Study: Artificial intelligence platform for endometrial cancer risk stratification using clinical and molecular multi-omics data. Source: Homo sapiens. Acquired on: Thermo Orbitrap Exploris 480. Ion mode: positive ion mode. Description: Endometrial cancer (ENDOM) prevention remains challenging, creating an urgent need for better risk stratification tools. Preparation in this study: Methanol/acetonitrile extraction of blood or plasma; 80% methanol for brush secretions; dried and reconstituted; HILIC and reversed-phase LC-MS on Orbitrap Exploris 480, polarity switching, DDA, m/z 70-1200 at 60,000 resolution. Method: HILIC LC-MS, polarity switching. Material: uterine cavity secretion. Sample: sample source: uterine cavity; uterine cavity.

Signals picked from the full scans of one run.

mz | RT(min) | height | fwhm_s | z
530.403 | 3.59 | 1.2e6 | 7 | -
717.554 | 3.59 | 1.1e6 | 9 | -
459.248 | 3.60 | 6.8e6 | 11 | -
496.387 | 3.60 | 5.0e6 | 9 | -
490.353 | 3.60 | 3.6e6 | 5 | -
1063.673 | 3.60 | 3.2e6 | 5 | 1
590.454 | 3.60 | 2.2e6 | 5 | -
110.186 | 3.60 | 1.8e6 | 3 | -
606.296 | 3.60 | 1.6e6 | 3 | -
989.656 | 3.60 | 1.5e6 | 7 | -
125.000 | 3.60 | 1.4e6 | 5 | -
1039.672 | 3.62 | 6.3e6 | 4 | -
328.248 | 3.62 | 3.9e6 | 5 | -
538.386 | 3.62 | 2.5e6 | 5 | -
601.517 | 3.62 | 1.8e6 | 8 | -
526.331 | 3.62 | 1.1e6 | 3 | -
1021.710 | 3.63 | 6.1e6 | 7 | 1
566.322 | 3.63 | 6.0e6 | 5 | 1
487.279 | 3.63 | 4.3e6 | 5 | -
507.364 | 3.63 | 4.0e6 | 5 | -
460.280 | 3.63 | 3.4e6 | 6 | -
266.285 | 3.63 | 2.6e6 | 6 | -
466.352 | 3.63 | 2.4e6 | 3 | -
603.534 | 3.63 | 1.9e6 | 4 | -
304.300 | 3.63 | 1.2e6 | 3 | -
113.301 | 3.63 | 1.2e6 | 5 | -
1067.703 | 3.64 | 4.8e6 | 4 | 1
582.296 | 3.64 | 2.9e6 | 5 | -
452.314 | 3.64 | 2.7e6 | 5 | -
536.371 | 3.64 | 2.7e6 | 7 | -
564.439 | 3.64 | 2.2e6 | 5 | -
269.127 | 3.64 | 1.4e6 | 9 | -
310.311 | 3.64 | 1.3e6 | 12 | -
367.140 | 3.64 | 1.1e6 | 7 | -
560.312 | 3.65 | 7.1e6 | 5 | 1
146.060 | 3.65 | 5.8e6 | 7 | -
264.108 | 3.65 | 4.5e6 | 13 | -
118.065 | 3.65 | 2.4e6 | 5 | -
430.273 | 3.65 | 1.5e6 | 5 | -
231.171 | 3.65 | 1.3e6 | 3 | -
115.087 | 3.65 | 9.3e5 | 11 | -
770.508 | 3.66 | 4.6e6 | 4 | 1
493.281 | 3.66 | 2.8e6 | 4 | -
1065.686 | 3.66 | 2.6e6 | 7 | -
442.353 | 3.66 | 2.5e6 | 6 | -
485.264 | 3.66 | 2.4e6 | 3 | -
768.491 | 3.66 | 2.2e6 | 3 | -
144.081 | 3.66 | 1.8e6 | 8 | -
170.060 | 3.66 | 1.7e6 | 6 | -
558.296 | 3.67 | 5.5e6 | 5 | 1
1040.675 | 3.67 | 3.6e6 | 3 | -
504.345 | 3.67 | 3.4e6 | 5 | -
444.368 | 3.67 | 2.4e6 | 5 | -
631.858 | 3.67 | 1.8e6 | 11 | -
343.259 | 3.67 | 1.5e6 | 9 | -
438.319 | 3.67 | 1.4e6 | 5 | -
483.248 | 3.67 | 1.4e6 | 7 | -
1005.688 | 3.68 | 2.2e6 | 3 | -
124.085 | 3.68 | 2.0e6 | 7 | -
1037.654 | 3.68 | 1.9e6 | 3 | -
536.408 | 3.68 | 1.8e6 | 5 | -
767.479 | 3.68 | 1.3e6 | 3 | -
532.337 | 3.68 | 1.2e6 | 4 | -
635.395 | 3.68 | 1.1e6 | 9 | -
865.629 | 3.68 | 8.8e5 | 9 | -
508.341 | 3.69 | 4.5e6 | 5 | -
530.324 | 3.69 | 3.2e6 | 5 | -
460.251 | 3.69 | 2.5e6 | 6 | -
110.298 | 3.69 | 1.7e6 | 4 | -
385.274 | 3.69 | 1.5e6 | 3 | -
112.853 | 3.69 | 1.0e6 | 3 | -
104.107 | 3.70 | 4.9e6 | 16 | -
528.309 | 3.70 | 4.0e6 | 5 | 1
989.658 | 3.70 | 3.8e6 | 4 | 1
110.187 | 3.70 | 2.7e6 | 4 | -
612.880 | 3.70 | 1.9e6 | 11 | 2
440.337 | 3.70 | 1.5e6 | 9 | -
632.359 | 3.70 | 8.9e5 | 8 | -
1013.655 | 3.71 | 6.6e6 | 5 | 1
510.392 | 3.71 | 5.7e6 | 6 | -
361.274 | 3.71 | 2.1e6 | 5 | -
258.111 | 3.71 | 1.9e6 | 12 | -
977.655 | 3.71 | 1.8e6 | 3 | -
124.086 | 3.71 | 1.7e6 | 4 | -
198.076 | 3.71 | 1.4e6 | 9 | -
797.502 | 3.71 | 7.2e5 | 5 | -
312.217 | 3.73 | 6.0e6 | 6 | 1
506.325 | 3.73 | 2.0e6 | 4 | -
302.233 | 3.73 | 1.3e6 | 11 | -
509.379 | 3.74 | 5.1e6 | 5 | -
462.298 | 3.74 | 3.1e6 | 5 | -
475.222 | 3.74 | 2.0e6 | 7 | -
634.893 | 3.74 | 1.9e6 | 8 | -
530.358 | 3.74 | 1.4e6 | 3 | -
484.282 | 3.74 | 1.0e6 | 4 | -
548.275 | 3.74 | 9.9e5 | 5 | -
997.623 | 3.74 | 7.7e5 | 3 | -
416.337 | 3.75 | 7.0e6 | 5 | 1
653.871 | 3.75 | 2.8e6 | 5 | 2
516.306 | 3.75 | 2.6e6 | 5 | -
414.321 | 3.75 | 2.4e6 | 5 | 1
310.311 | 3.75 | 2.2e6 | 5 | -
524.275 | 3.75 | 2.2e6 | 6 | -
963.639 | 3.75 | 2.1e6 | 4 | 1
532.280 | 3.75 | 1.7e6 | 5 | -
961.625 | 3.75 | 1.7e6 | 4 | -
71.490 | 3.75 | 8.8e5 | 7 | -
489.318 | 3.75 | 8.5e5 | 7 | -
580.399 | 3.75 | 8.5e5 | 3 | -
960.601 | 3.75 | 8.0e5 | 3 | -
645.884 | 3.75 | 7.6e5 | 5 | -
71.546 | 3.75 | 6.4e5 | 4 | -
421.272 | 3.75 | 6.1e5 | 3 | -
265.112 | 3.75 | 5.9e5 | 5 | -
520.282 | 3.76 | 3.2e6 | 5 | 1
518.267 | 3.76 | 2.0e6 | 5 | 1
461.265 | 3.76 | 1.3e6 | 5 | -
460.282 | 3.76 | 1.2e6 | 5 | -
784.584 | 3.76 | 1.1e6 | 23 | 1
540.248 | 3.76 | 1.1e6 | 5 | -
959.610 | 3.76 | 7.2e5 | 3 | -
450.296 | 3.76 | 6.7e5 | 3 | -
487.390 | 3.76 | 6.6e5 | 6 | -
412.306 | 3.77 | 5.0e6 | 5 | 1
337.274 | 3.77 | 2.7e6 | 5 | -
935.609 | 3.77 | 1.0e6 | 3 | 1
783.573 | 3.77 | 9.2e5 | 22 | -
933.593 | 3.77 | 9.0e5 | 3 | -
516.249 | 3.77 | 7.1e5 | 5 | -
436.282 | 3.78 | 4.6e6 | 5 | 1
315.134 | 3.78 | 4.2e6 | 7 | 1
492.249 | 3.78 | 3.1e6 | 5 | -
490.291 | 3.78 | 2.9e6 | 4 | 1
477.278 | 3.78 | 2.2e6 | 5 | -
282.279 | 3.78 | 1.9e6 | 5 | 1
506.265 | 3.78 | 1.9e6 | 5 | 1
667.898 | 3.78 | 1.2e6 | 5 | -
85.029 | 3.78 | 9.5e5 | 6 | -
73.936 | 3.78 | 9.3e5 | 7 | -
283.108 | 3.78 | 9.1e5 | 5 | -
505.347 | 3.78 | 9.0e5 | 5 | -
449.624 | 3.78 | 8.7e5 | 5 | -
205.064 | 3.78 | 8.2e5 | 13 | -
810.600 | 3.78 | 6.8e5 | 20 | -
466.293 | 3.78 | 6.4e5 | 5 | -
602.411 | 3.78 | 5.7e5 | 3 | -
275.143 | 3.79 | 3.4e6 | 5 | -
500.276 | 3.79 | 2.4e6 | 9 | -
300.217 | 3.79 | 1.5e6 | 6 | -
907.579 | 3.79 | 8.6e5 | 3 | 1
302.064 | 3.79 | 8.2e5 | 4 | -
452.277 | 3.80 | 2.7e6 | 5 | 1
656.906 | 3.80 | 1.6e6 | 7 | 2
433.233 | 3.80 | 1.6e6 | 5 | 1
297.124 | 3.80 | 1.4e6 | 6 | -
410.290 | 3.80 | 8.6e5 | 5 | -
468.344 | 3.80 | 8.2e5 | 5 | -
443.949 | 3.80 | 5.8e5 | 5 | -
388.306 | 3.81 | 5.9e6 | 5 | 1
556.442 | 3.81 | 5.9e6 | 3 | 1
386.290 | 3.81 | 4.0e6 | 7 | 1
675.884 | 3.81 | 2.7e6 | 11 | 2
689.524 | 3.81 | 2.6e6 | 3 | -
864.625 | 3.81 | 2.4e6 | 3 | -
672.526 | 3.81 | 2.2e6 | 3 | 1
236.186 | 3.81 | 2.2e6 | 13 | -
304.300 | 3.81 | 2.1e6 | 3 | -
584.473 | 3.81 | 2.0e6 | 3 | 1
464.298 | 3.81 | 1.9e6 | 7 | 3
777.576 | 3.81 | 1.8e6 | 3 | 1
678.919 | 3.81 | 1.8e6 | 8 | 2
628.500 | 3.81 | 1.8e6 | 3 | 1
498.257 | 3.81 | 1.7e6 | 5 | 1
689.911 | 3.81 | 1.4e6 | 7 | 2
908.652 | 3.81 | 1.4e6 | 8 | 1
562.349 | 3.81 | 1.3e6 | 10 | 1
513.419 | 3.81 | 1.3e6 | 3 | -
229.144 | 3.81 | 1.3e6 | 5 | -
85.029 | 3.81 | 1.3e6 | 3 | -
333.251 | 3.81 | 1.2e6 | 3 | -
806.570 | 3.81 | 1.1e6 | 9 | -
514.231 | 3.81 | 1.0e6 | 5 | -
496.420 | 3.81 | 1.0e6 | 5 | -
407.337 | 3.81 | 8.6e5 | 4 | -
286.090 | 3.81 | 8.2e5 | 6 | -
293.259 | 3.81 | 8.2e5 | 7 | -
458.958 | 3.81 | 8.1e5 | 6 | -
578.324 | 3.81 | 7.8e5 | 3 | -
451.363 | 3.81 | 7.7e5 | 5 | -
717.556 | 3.81 | 7.6e5 | 3 | -
493.253 | 3.81 | 7.5e5 | 5 | -
536.334 | 3.81 | 7.5e5 | 9 | 1
952.678 | 3.81 | 7.4e5 | 6 | 1
321.238 | 3.81 | 6.9e5 | 10 | -
278.216 | 3.81 | 6.8e5 | 8 | -
349.225 | 3.81 | 6.6e5 | 5 | -
668.399 | 3.81 | 5.9e5 | 7 | -
734.554 | 3.81 | 5.9e5 | 4 | -
697.897 | 3.82 | 3.3e6 | 8 | 2
76.382 | 3.82 | 8.4e5 | 10 | -
384.275 | 3.84 | 2.5e6 | 7 | -
414.300 | 3.84 | 2.4e6 | 7 | 1
440.314 | 3.84 | 8.4e5 | 5 | -
277.213 | 3.85 | 3.2e6 | 17 | -
458.624 | 3.85 | 1.0e6 | 8 | -
464.968 | 3.85 | 7.0e5 | 6 | -
135.092 | 3.85 | 6.7e5 | 9 | -
294.102 | 3.85 | 6.5e5 | 5 | -
329.244 | 3.86 | 6.7e5 | 7 | -
530.403 | 3.86 | 6.4e5 | 13 | -
116.107 | 3.87 | 2.1e6 | 7 | -
269.089 | 3.88 | 6.9e6 | 7 | 1
292.074 | 3.88 | 4.0e6 | 9 | 1
719.910 | 3.88 | 3.7e6 | 7 | 2
478.975 | 3.88 | 2.8e6 | 7 | 3
473.300 | 3.88 | 1.7e6 | 7 | 3
196.097 | 3.88 | 9.5e5 | 7 | -
755.949 | 3.88 | 6.3e5 | 10 | 2
78.884 | 3.88 | 6.3e5 | 9 | -
540.366 | 3.89 | 6.2e6 | 6 | 1
308.048 | 3.89 | 4.9e6 | 11 | -
493.650 | 3.89 | 3.4e6 | 8 | 3
741.923 | 3.89 | 3.0e6 | 7 | 2
537.169 | 3.89 | 2.8e6 | 6 | 1
138.043 | 3.89 | 1.9e6 | 8 | -
711.924 | 3.89 | 1.7e6 | 5 | 2
764.438 | 3.89 | 1.7e6 | 10 | 2
575.125 | 3.89 | 1.6e6 | 9 | 1
700.932 | 3.89 | 1.6e6 | 9 | 2
487.975 | 3.89 | 1.3e6 | 7 | 3
733.936 | 3.89 | 1.2e6 | 7 | 2
78.828 | 3.89 | 9.3e5 | 9 | -
286.140 | 3.89 | 8.0e5 | 7 | -
351.225 | 3.89 | 6.3e5 | 5 | -
196.064 | 3.90 | 1.2e6 | 6 | -
246.134 | 3.90 | 1.2e6 | 22 | -
332.097 | 3.90 | 1.2e6 | 9 | -
329.026 | 3.90 | 1.1e6 | 9 | -
373.306 | 3.91 | 3.0e6 | 10 | 1
175.071 | 3.91 | 1.9e6 | 7 | -
138.022 | 3.91 | 1.6e6 | 7 | -
246.124 | 3.91 | 1.3e6 | 5 | -
603.115 | 3.91 | 8.7e5 | 8 | -
155.129 | 3.91 | 8.3e5 | 18 | -
81.045 | 3.91 | 7.0e5 | 22 | -
622.358 | 3.91 | 5.5e5 | 3 | -
360.274 | 3.92 | 6.7e6 | 5 | 1
309.042 | 3.92 | 3.1e6 | 12 | -
508.325 | 3.92 | 2.6e6 | 10 | 3
159.028 | 3.92 | 2.3e6 | 11 | -
313.052 | 3.92 | 1.6e6 | 9 | -
606.370 | 3.92 | 1.5e6 | 9 | 2
425.322 | 3.92 | 1.1e6 | 14 | -
581.133 | 3.92 | 1.1e6 | 8 | -
742.926 | 3.92 | 1.0e6 | 8 | 2
584.357 | 3.92 | 9.7e5 | 11 | 2
81.329 | 3.92 | 7.3e5 | 6 | -
358.259 | 3.93 | 3.5e6 | 6 | 1
170.118 | 3.93 | 2.2e6 | 7 | -
538.348 | 3.93 | 2.0e6 | 10 | 1
763.936 | 3.93 | 2.0e6 | 9 | 1
744.959 | 3.93 | 1.7e6 | 7 | 2
722.945 | 3.93 | 1.6e6 | 7 | 2
502.650 | 3.93 | 1.2e6 | 8 | 3
81.274 | 3.93 | 1.0e6 | 7 | -
314.150 | 3.93 | 8.9e5 | 7 | -
227.128 | 3.93 | 7.8e5 | 6 | -
141.139 | 3.93 | 6.3e5 | 21 | -
542.377 | 3.93 | 6.1e5 | 5 | -
619.089 | 3.93 | 5.9e5 | 9 | -
475.317 | 3.93 | 5.8e5 | 11 | -
83.720 | 3.95 | 1.0e6 | 6 | -
83.775 | 3.95 | 7.3e5 | 7 | -
334.274 | 3.95 | 6.2e5 | 7 | -
240.102 | 3.96 | 3.1e6 | 8 | 1
212.092 | 3.96 | 2.5e6 | 11 | 1
138.055 | 3.96 | 1.3e6 | 7 | -
210.110 | 3.97 | 1.7e6 | 8 | -
213.165 | 3.97 | 6.1e5 | 7 | -
274.202 | 3.98 | 3.5e6 | 7 | 1
102.091 | 3.98 | 1.1e6 | 33 | -
86.166 | 3.98 | 7.8e5 | 8 | -
108.056 | 3.98 | 7.0e5 | 28 | -
188.128 | 3.98 | 6.9e5 | 7 | -
142.123 | 3.98 | 6.9e5 | 7 | -
221.034 | 3.98 | 6.7e5 | 7 | -
263.197 | 3.99 | 4.1e6 | 11 | 1
523.001 | 3.99 | 3.4e6 | 8 | 3
628.383 | 3.99 | 2.0e6 | 12 | 2
785.949 | 3.99 | 1.5e6 | 11 | 2
766.972 | 3.99 | 1.3e6 | 7 | 2
517.326 | 3.99 | 9.0e5 | 9 | -
86.097 | 3.99 | 7.9e5 | 7 | -
264.040 | 3.99 | 6.9e5 | 7 | -
86.221 | 3.99 | 6.5e5 | 8 | -
176.128 | 3.99 | 6.4e5 | 7 | -
288.254 | 3.99 | 5.5e5 | 16 | -
247.014 | 4.00 | 2.6e6 | 7 | -
650.396 | 4.00 | 2.2e6 | 8 | 2
137.065 | 4.00 | 1.1e6 | 28 | -
169.134 | 4.00 | 1.1e6 | 67 | -
127.098 | 4.00 | 9.1e5 | 16 | -
298.097 | 4.00 | 6.2e5 | 22 | -
447.145 | 4.00 | 5.8e5 | 5 | -
111.055 | 4.01 | 5.1e6 | 36 | 1
534.317 | 4.01 | 3.7e6 | 8 | 1
128.071 | 4.01 | 2.5e6 | 7 | -
186.113 | 4.01 | 2.1e6 | 7 | 1
550.290 | 4.01 | 1.8e6 | 7 | 1
263.111 | 4.01 | 1.7e6 | 7 | -
83.061 | 4.01 | 9.1e5 | 43 | -
203.049 | 4.01 | 8.0e5 | 11 | -
159.076 | 4.01 | 7.3e5 | 20 | -
88.667 | 4.01 | 6.6e5 | 7 | -
129.066 | 4.01 | 5.9e5 | 10 | -
537.677 | 4.02 | 4.5e6 | 6 | 3
788.984 | 4.02 | 1.0e6 | 6 | 2
88.611 | 4.02 | 8.0e5 | 7 | -
221.129 | 4.02 | 7.3e5 | 9 | -
517.660 | 4.02 | 6.6e5 | 9 | -
91.057 | 4.02 | 6.1e5 | 3 | -
279.134 | 4.02 | 5.6e5 | 7 | -
287.101 | 4.03 | 7.4e6 | 5 | 1
265.119 | 4.03 | 4.4e6 | 5 | 1
807.963 | 4.03 | 2.2e6 | 8 | 2
130.050 | 4.03 | 1.6e6 | 7 | -
84.045 | 4.03 | 9.8e5 | 7 | -
100.076 | 4.03 | 9.4e5 | 18 | -
532.001 | 4.03 | 9.2e5 | 8 | 3
142.086 | 4.03 | 5.9e5 | 24 | -
84.081 | 4.04 | 3.8e6 | 26 | -
303.075 | 4.04 | 2.9e6 | 6 | 1
302.197 | 4.04 | 8.9e5 | 7 | -
247.094 | 4.04 | 7.8e5 | 27 | -
810.998 | 4.04 | 6.5e5 | 9 | 2
538.680 | 4.04 | 6.2e5 | 9 | -
215.139 | 4.04 | 5.9e5 | 6 | -
672.409 | 4.06 | 2.0e6 | 8 | 2
355.093 | 4.06 | 5.7e5 | 14 | -
180.102 | 4.06 | 5.6e5 | 7 | -
552.353 | 4.07 | 4.2e6 | 7 | 3
829.976 | 4.07 | 2.4e6 | 6 | 2
276.102 | 4.07 | 1.9e6 | 6 | -
822.434 | 4.07 | 1.5e6 | 6 | 1
265.105 | 4.07 | 1.5e6 | 23 | -
546.677 | 4.07 | 1.3e6 | 7 | 3
261.127 | 4.07 | 1.2e6 | 5 | -
129.102 | 4.07 | 1.1e6 | 11 | -
552.329 | 4.07 | 8.3e5 | 7 | 1
838.406 | 4.07 | 8.2e5 | 5 | 1
821.518 | 4.07 | 6.5e5 | 8 | -
259.075 | 4.07 | 6.5e5 | 5 | -
821.987 | 4.07 | 6.1e5 | 6 | 2
87.055 | 4.07 | 5.8e5 | 8 | -
567.028 | 4.08 | 4.7e6 | 7 | 3
330.228 | 4.08 | 9.5e5 | 13 | -
284.186 | 4.08 | 8.5e5 | 11 | -
553.356 | 4.08 | 7.6e5 | 7 | -
673.412 | 4.08 | 6.6e5 | 5 | -
833.010 | 4.08 | 5.8e5 | 8 | 2
851.989 | 4.09 | 2.2e6 | 6 | 2
85.028 | 4.09 | 1.2e6 | 3 | -
844.000 | 4.09 | 6.1e5 | 7 | 2
152.057 | 4.10 | 1.8e6 | 8 | -
694.422 | 4.10 | 1.6e6 | 9 | 2
174.039 | 4.10 | 1.3e6 | 7 | -
866.013 | 4.10 | 6.3e5 | 6 | 2
674.459 | 4.10 | 6.1e5 | 7 | -
874.002 | 4.11 | 2.2e6 | 6 | 2
561.352 | 4.11 | 1.2e6 | 5 | 3
809.457 | 4.11 | 7.4e5 | 9 | -
590.703 | 4.11 | 6.4e5 | 7 | 3
74.060 | 4.11 | 6.4e5 | 10 | -
695.426 | 4.11 | 5.7e5 | 8 | -
581.703 | 4.12 | 5.2e6 | 7 | 3
233.186 | 4.12 | 4.0e6 | 9 | 1
85.029 | 4.12 | 3.4e6 | 5 | -
201.112 | 4.12 | 1.8e6 | 5 | 1
272.186 | 4.12 | 1.8e6 | 7 | -
600.351 | 4.12 | 1.4e6 | 7 | 1
582.340 | 4.12 | 8.8e5 | 7 | 1
576.028 | 4.12 | 7.7e5 | 7 | 3
622.334 | 4.12 | 6.1e5 | 5 | -
885.550 | 4.13 | 7.5e6 | 7 | 2
158.129 | 4.13 | 2.5e6 | 26 | -
716.435 | 4.13 | 1.7e6 | 7 | 2
896.015 | 4.13 | 1.4e6 | 7 | 2
430.223 | 4.13 | 1.2e6 | 5 | -
282.168 | 4.13 | 8.5e5 | 6 | -
190.013 | 4.13 | 8.4e5 | 7 | -
603.356 | 4.13 | 6.3e5 | 5 | 3
484.303 | 4.13 | 5.6e5 | 6 | -
596.379 | 4.14 | 4.7e6 | 6 | 3
605.378 | 4.14 | 6.7e5 | 7 | 3
260.177 | 4.16 | 3.2e6 | 5 | -
644.495 | 4.16 | 3.0e6 | 3 | 1
556.442 | 4.16 | 2.6e6 | 3 | -
777.577 | 4.16 | 1.2e6 | 3 | -
733.551 | 4.16 | 1.1e6 | 5 | -
821.602 | 4.16 | 9.3e5 | 3 | -
